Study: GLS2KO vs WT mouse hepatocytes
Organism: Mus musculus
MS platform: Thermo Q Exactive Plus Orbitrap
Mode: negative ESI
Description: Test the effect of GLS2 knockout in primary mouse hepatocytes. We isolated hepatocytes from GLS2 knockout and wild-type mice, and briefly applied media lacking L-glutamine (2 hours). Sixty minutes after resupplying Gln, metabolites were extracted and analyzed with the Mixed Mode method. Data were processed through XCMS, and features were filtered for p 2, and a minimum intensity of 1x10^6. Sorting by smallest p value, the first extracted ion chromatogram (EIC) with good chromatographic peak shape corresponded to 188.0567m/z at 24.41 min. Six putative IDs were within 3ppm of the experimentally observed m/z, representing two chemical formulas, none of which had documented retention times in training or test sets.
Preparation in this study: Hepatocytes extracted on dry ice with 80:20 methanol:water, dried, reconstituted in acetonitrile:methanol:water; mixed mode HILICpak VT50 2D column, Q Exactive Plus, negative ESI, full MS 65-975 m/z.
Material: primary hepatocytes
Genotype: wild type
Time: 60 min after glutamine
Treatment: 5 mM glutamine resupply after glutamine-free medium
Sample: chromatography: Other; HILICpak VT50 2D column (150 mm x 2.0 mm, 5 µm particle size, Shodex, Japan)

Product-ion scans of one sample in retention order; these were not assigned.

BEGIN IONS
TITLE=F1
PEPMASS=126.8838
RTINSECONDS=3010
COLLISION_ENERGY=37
126.905 100
END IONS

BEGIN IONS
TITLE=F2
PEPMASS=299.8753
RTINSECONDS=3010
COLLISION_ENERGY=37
98.949 18
126.905 100
254.817 5
END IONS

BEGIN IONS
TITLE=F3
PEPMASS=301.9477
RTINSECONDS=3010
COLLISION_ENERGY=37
100.946 10
126.905 100
END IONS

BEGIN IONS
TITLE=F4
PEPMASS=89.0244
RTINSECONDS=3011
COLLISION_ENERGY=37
68.828 20
82.858 20
89.024 100
END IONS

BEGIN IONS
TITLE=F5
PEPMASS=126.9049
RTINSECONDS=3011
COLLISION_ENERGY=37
126.905 100
END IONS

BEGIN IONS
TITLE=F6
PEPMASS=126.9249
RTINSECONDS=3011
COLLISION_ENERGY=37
126.905 100
END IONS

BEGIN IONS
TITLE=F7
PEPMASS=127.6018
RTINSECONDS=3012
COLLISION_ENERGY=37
126.905 100
128.035 1
END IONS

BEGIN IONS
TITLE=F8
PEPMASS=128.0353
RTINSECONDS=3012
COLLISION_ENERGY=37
55.265 12
69.745 13
72.983 17
83.704 15
85.783 15
128.036 100
END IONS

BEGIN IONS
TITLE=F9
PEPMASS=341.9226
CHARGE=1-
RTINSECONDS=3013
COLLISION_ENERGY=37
126.905 100
END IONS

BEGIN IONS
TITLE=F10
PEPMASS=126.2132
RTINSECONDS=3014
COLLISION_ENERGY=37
56.700 13
58.649 12
71.714 13
72.409 17
126.215 100
END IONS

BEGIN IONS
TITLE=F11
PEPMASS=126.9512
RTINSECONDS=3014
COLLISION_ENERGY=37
126.905 100
END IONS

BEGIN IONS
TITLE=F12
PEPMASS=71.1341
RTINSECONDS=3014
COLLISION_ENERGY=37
50.345 96
50.423 100
53.379 95
56.790 99
END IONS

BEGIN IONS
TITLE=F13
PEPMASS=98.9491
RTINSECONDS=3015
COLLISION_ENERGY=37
82.954 4
98.949 100
END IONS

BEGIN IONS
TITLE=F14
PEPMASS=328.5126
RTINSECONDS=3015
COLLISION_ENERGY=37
126.905 100
END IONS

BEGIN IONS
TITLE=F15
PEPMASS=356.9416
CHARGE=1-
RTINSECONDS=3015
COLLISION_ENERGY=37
126.905 100
END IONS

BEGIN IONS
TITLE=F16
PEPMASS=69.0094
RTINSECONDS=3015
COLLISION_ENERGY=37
57.496 52
62.711 51
63.921 52
69.009 100
END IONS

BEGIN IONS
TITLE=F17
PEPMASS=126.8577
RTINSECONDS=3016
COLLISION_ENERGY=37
126.905 100
127.050 1
END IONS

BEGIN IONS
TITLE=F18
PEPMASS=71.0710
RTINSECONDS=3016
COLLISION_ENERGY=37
54.632 89
61.771 100
END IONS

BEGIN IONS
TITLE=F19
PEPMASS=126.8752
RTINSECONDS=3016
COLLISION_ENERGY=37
126.905 100
127.049 1
END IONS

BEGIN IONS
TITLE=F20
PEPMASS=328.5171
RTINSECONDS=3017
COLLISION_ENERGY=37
126.905 100
END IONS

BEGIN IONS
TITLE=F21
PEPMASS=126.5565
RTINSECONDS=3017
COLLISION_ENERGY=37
126.905 100
END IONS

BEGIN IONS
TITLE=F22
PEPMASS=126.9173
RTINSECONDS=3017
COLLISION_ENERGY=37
126.905 100
127.049 1
END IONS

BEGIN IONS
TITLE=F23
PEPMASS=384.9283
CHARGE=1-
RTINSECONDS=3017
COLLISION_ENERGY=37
54.282 3
71.313 3
74.705 3
125.180 3
126.905 100
230.655 4
296.928 4
371.086 4
END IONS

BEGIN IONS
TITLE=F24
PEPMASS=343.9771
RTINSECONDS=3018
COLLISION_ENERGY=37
69.064 3
72.609 4
98.949 19
107.740 3
126.905 100
145.420 3
END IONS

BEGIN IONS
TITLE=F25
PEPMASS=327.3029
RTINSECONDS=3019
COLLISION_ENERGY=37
126.905 100
272.121 3
END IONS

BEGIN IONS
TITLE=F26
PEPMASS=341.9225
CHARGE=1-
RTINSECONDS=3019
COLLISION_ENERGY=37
63.737 4
65.612 4
66.618 4
71.350 18
76.228 4
87.846 4
97.383 4
98.949 23
126.905 100
130.154 4
140.234 4
249.576 3
282.546 4
END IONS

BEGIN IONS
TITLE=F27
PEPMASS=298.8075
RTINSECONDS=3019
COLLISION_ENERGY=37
126.905 100
134.102 31
174.103 26
210.245 25
END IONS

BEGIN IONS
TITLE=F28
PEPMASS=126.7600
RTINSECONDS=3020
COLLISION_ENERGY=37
126.905 100
END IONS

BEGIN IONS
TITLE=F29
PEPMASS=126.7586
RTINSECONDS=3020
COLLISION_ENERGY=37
126.905 100
127.049 1
END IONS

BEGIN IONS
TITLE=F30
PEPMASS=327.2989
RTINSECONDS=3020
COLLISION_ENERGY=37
51.648 5
51.888 5
55.348 4
62.866 4
68.847 5
111.158 5
124.204 4
126.905 100
147.338 5
244.580 5
315.553 5
END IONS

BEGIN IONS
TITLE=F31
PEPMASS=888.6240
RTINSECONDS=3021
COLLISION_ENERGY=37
51.903 68
54.622 71
89.966 66
108.810 69
117.273 69
645.531 100
END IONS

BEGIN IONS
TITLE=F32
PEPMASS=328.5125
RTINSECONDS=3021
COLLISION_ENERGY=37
126.905 100
END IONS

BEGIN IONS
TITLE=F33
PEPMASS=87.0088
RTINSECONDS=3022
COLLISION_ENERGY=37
63.781 100
70.973 86
72.649 65
81.339 68
END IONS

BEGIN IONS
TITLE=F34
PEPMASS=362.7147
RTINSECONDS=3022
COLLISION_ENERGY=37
65.189 4
72.411 6
126.905 79
134.000 4
362.715 100
END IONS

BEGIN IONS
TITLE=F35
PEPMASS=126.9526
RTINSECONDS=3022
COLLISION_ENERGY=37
126.905 100
127.050 1
END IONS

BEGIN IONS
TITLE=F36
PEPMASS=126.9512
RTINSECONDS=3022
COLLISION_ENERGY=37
126.905 100
127.050 1
END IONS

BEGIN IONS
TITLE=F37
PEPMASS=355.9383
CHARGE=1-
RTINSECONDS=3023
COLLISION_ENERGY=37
126.905 100
END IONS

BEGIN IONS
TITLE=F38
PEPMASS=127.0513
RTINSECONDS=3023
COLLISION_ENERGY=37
126.905 100
END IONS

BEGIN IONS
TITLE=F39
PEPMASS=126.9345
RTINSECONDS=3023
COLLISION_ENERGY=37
126.905 100
END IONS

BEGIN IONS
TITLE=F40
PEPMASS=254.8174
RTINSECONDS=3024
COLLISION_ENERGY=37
126.905 100
254.817 11
END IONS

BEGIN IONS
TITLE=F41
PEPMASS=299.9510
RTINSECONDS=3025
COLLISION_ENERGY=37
98.949 6
126.905 100
254.818 5
END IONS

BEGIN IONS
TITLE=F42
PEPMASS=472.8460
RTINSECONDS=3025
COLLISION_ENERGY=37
72.412 12
73.332 6
113.187 5
122.719 7
126.905 100
211.651 6
254.818 11
299.875 9
END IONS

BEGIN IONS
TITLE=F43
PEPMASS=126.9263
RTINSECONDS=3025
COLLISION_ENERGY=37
126.905 100
127.049 1
END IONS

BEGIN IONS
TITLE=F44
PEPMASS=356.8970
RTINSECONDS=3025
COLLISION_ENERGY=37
126.905 100
END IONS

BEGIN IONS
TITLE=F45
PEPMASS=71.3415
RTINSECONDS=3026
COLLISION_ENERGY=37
51.826 99
51.828 88
51.954 81
52.625 93
52.827 96
53.071 69
54.872 94
56.026 77
59.095 100
59.594 95
62.638 89
62.694 85
63.148 84
63.300 90
END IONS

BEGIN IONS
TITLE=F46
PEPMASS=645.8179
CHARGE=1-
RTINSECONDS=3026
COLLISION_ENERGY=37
126.905 100
254.818 15
299.875 23
END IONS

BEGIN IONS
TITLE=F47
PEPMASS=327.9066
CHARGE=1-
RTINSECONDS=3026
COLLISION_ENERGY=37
126.905 100
END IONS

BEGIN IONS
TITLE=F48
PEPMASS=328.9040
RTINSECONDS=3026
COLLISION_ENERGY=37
126.905 100
END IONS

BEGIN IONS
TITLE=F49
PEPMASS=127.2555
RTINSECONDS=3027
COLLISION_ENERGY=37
126.905 100
127.049 1
END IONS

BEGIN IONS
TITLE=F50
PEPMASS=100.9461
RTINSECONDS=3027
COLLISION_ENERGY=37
84.951 4
100.946 100
END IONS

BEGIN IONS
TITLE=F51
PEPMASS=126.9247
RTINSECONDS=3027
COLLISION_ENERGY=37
126.905 100
127.049 1
END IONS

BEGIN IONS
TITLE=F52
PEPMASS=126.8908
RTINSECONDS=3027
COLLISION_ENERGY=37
126.905 100
127.049 1
END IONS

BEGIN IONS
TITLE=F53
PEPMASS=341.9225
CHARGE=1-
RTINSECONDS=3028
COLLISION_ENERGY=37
126.905 100
END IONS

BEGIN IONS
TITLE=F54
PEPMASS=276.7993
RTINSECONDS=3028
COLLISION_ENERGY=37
126.905 100
276.799 74
END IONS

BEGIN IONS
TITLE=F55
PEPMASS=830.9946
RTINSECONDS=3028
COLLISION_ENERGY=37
244.865 100
285.936 90
415.398 96
561.651 86
END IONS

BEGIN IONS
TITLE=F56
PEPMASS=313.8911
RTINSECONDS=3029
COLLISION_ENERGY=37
98.949 3
126.905 100
END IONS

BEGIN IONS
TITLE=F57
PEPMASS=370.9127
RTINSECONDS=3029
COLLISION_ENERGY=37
126.905 100
END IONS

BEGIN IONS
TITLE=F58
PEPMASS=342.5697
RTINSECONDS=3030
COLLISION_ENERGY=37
126.905 100
END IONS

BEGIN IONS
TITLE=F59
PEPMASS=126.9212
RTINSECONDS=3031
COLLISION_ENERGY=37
126.905 100
END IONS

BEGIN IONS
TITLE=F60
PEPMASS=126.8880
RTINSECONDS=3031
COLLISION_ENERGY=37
126.905 100
127.049 1
END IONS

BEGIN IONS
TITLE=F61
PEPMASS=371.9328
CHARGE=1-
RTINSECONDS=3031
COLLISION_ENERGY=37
126.905 100
END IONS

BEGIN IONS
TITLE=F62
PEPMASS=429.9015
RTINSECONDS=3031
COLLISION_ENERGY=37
126.905 100
END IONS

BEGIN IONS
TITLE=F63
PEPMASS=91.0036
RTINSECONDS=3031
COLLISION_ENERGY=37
60.535 82
84.229 100
END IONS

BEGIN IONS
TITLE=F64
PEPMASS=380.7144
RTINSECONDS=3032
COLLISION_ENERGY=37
126.905 100
380.715 13
END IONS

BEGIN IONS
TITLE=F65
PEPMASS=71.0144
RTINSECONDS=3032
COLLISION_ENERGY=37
52.378 86
59.031 87
62.935 93
64.150 100
END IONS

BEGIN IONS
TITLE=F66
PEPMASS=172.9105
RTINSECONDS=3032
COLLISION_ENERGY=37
53.551 83
54.196 80
57.228 100
65.194 78
75.348 90
90.924 86
101.175 99
139.449 94
END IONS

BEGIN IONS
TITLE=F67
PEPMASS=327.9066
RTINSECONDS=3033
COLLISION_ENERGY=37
126.905 100
END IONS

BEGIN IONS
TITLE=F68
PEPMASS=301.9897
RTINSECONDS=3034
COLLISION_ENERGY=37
71.028 3
102.056 4
126.905 100
END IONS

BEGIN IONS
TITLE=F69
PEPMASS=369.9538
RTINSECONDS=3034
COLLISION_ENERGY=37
126.905 100
END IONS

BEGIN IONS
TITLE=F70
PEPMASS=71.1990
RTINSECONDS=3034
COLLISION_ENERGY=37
50.816 89
66.583 100
67.908 96
END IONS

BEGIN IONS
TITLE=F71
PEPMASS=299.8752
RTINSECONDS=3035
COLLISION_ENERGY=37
126.905 100
254.818 5
END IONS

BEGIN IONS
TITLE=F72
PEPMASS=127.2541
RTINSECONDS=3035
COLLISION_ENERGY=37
126.905 100
END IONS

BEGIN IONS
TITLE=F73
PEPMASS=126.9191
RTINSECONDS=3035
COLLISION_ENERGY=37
126.905 100
127.051 1
END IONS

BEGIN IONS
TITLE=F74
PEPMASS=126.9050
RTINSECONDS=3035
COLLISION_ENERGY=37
126.905 100
127.049 1
END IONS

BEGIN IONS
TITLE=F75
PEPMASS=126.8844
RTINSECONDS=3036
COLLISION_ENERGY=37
126.905 100
127.051 1
END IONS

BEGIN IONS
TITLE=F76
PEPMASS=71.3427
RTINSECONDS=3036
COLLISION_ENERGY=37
50.823 100
END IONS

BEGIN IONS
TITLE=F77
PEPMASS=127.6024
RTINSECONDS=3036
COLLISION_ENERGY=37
126.905 100
128.035 1
END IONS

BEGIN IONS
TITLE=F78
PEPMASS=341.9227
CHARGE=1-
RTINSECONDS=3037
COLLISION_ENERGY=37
126.905 100
END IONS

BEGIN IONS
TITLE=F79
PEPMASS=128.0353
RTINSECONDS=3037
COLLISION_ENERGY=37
59.252 12
70.795 12
71.940 13
72.411 19
74.800 12
75.053 13
101.778 13
128.035 100
END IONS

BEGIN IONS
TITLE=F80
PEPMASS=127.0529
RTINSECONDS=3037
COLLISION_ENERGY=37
126.905 100
127.048 1
END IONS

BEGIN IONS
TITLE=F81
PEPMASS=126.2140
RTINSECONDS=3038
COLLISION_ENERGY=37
52.686 9
55.505 8
65.797 7
72.408 16
126.213 100
END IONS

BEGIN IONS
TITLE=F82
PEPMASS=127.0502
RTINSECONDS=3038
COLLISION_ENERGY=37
126.905 100
END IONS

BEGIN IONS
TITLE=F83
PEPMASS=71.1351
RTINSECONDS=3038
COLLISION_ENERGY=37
50.000 92
59.220 91
68.385 100
END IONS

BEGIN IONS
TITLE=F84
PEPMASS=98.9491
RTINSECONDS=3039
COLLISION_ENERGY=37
82.954 4
98.949 100
END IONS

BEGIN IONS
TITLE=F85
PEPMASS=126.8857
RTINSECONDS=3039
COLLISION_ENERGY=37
126.905 100
127.051 1
END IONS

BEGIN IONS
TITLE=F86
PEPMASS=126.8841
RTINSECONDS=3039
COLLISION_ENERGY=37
126.905 100
END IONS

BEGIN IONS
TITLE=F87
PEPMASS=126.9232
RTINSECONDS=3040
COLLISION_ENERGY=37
126.905 100
END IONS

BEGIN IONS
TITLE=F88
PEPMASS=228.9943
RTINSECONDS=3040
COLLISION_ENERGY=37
72.408 81
72.411 100
93.658 96
113.272 80
214.120 78
225.292 81
END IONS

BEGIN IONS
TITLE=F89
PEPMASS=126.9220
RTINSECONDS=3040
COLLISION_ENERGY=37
126.905 100
END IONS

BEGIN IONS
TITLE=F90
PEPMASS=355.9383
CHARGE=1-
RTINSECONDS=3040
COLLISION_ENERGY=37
126.905 100
END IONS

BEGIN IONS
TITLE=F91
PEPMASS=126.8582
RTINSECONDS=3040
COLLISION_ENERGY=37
126.905 100
END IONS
